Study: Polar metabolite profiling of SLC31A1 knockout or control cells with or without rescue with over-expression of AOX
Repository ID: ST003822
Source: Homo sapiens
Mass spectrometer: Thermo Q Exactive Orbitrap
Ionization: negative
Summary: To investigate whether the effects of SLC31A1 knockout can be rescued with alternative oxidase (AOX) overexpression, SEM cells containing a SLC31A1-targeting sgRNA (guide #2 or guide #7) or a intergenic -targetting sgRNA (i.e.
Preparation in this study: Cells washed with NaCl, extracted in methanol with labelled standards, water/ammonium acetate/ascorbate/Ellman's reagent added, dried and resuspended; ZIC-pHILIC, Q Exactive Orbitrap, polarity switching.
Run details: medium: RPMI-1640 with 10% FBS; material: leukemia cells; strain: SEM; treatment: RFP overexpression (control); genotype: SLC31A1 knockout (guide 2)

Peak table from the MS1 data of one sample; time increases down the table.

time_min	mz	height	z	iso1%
9.03	662.105	4.5e5	-	-
9.03	395.084	3.0e5	1	8
9.03	226.019	2.9e5	-	-
9.03	411.105	2.4e5	-	-
9.03	369.004	2.1e5	-	-
9.03	393.094	2.0e5	-	-
9.03	362.084	2.0e5	-	-
9.03	378.073	2.0e5	-	-
9.03	551.067	1.8e5	-	-
9.03	506.086	1.7e5	-	-
9.05	345.059	1.1e6	-	-
9.05	272.089	7.0e5	-	-
9.05	838.142	6.8e5	-	-
9.05	261.073	6.2e5	-	-
9.05	449.075	5.9e5	-	-
9.05	98.967	5.5e5	-	-
9.05	507.080	5.1e5	-	-
9.05	376.042	2.9e5	-	-
9.05	243.051	2.7e5	-	-
9.05	469.084	1.7e5	-	-
9.05	263.089	1.7e5	-	-
9.05	398.003	1.6e5	-	-
9.08	131.046	1.4e6	-	-
9.08	175.041	1.3e6	-	-
9.08	349.042	2.2e5	-	-
9.08	431.095	1.9e5	-	-
9.08	267.072	1.7e5	-	-
9.08	663.107	1.5e5	-	-
9.08	227.202	1.4e5	-	-
9.10	522.014	1.3e5	-	-
9.10	310.023	7.6e4	-	-
9.10	182.010	1.4e6	-	-
9.10	229.977	1.2e6	-	-
9.10	573.032	1.2e6	1	28
9.10	291.036	8.2e5	1	4
9.10	396.999	7.7e5	-	-
9.10	208.986	6.5e5	-	-
9.10	327.048	6.5e5	1	8
9.10	165.067	6.3e5	-	-
9.10	379.070	5.3e5	-	-
9.10	169.015	4.4e5	-	-
9.10	161.046	4.3e5	-	-
9.10	139.023	4.0e5	-	-
9.10	441.089	3.8e5	1	15
9.10	337.078	3.8e5	-	-
9.10	291.072	2.8e5	-	-
9.10	281.052	2.3e5	-	-
9.10	593.119	2.0e5	-	-
9.10	479.086	1.9e5	-	-
9.10	353.009	1.8e5	-	-
9.10	311.015	1.7e5	-	-
9.10	601.128	1.4e5	-	-
9.10	508.083	1.4e5	-	-
9.10	383.066	1.2e5	-	-
9.10	397.112	1.2e5	-	-
9.13	461.075	1.3e6	1	16
9.13	309.019	9.0e5	-	-
9.13	188.056	8.6e5	-	-
9.13	379.089	7.5e5	-	-
9.13	161.009	6.5e5	-	-
9.13	135.056	5.1e5	-	-
9.13	201.021	5.0e5	-	-
9.13	425.095	3.8e5	-	-
9.13	301.057	3.7e5	-	-
9.13	233.031	2.5e5	-	-
9.13	371.084	2.3e5	-	-
9.13	321.083	2.2e5	-	-
9.13	408.006	2.1e5	-	-
9.13	381.068	1.9e5	-	-
9.13	322.981	1.2e5	-	-
9.13	357.028	1.2e5	-	-
9.13	387.065	1.1e5	-	-
9.15	347.043	5.8e5	-	-
9.15	219.051	5.7e5	-	-
9.15	295.068	5.2e5	-	-
9.15	170.009	3.8e5	-	-
9.15	255.062	3.6e5	-	-
9.15	392.053	2.5e5	-	-
9.15	223.046	2.3e5	-	-
9.15	468.100	2.0e5	-	-
9.15	433.062	1.8e5	-	-
9.15	463.110	1.7e5	-	-
9.15	394.053	1.7e5	-	-
9.15	503.105	1.5e5	-	-
9.15	448.079	1.4e5	-	-
9.15	350.064	1.3e5	-	-
9.15	242.176	1.3e5	-	-
9.15	317.052	1.2e5	-	-
9.15	471.102	1.2e5	-	-
9.15	550.061	1.1e5	-	-
9.15	555.124	1.0e5	-	-
9.15	394.069	9.8e4	-	-
9.17	361.023	4.3e5	-	-
9.17	287.041	3.9e5	-	-
9.18	322.050	2.8e5	-	-
9.18	136.041	2.0e5	-	-
9.18	337.089	1.8e5	-	-
9.18	380.093	1.6e5	-	-
9.18	247.094	1.5e5	-	-
9.18	466.131	1.0e5	-	-
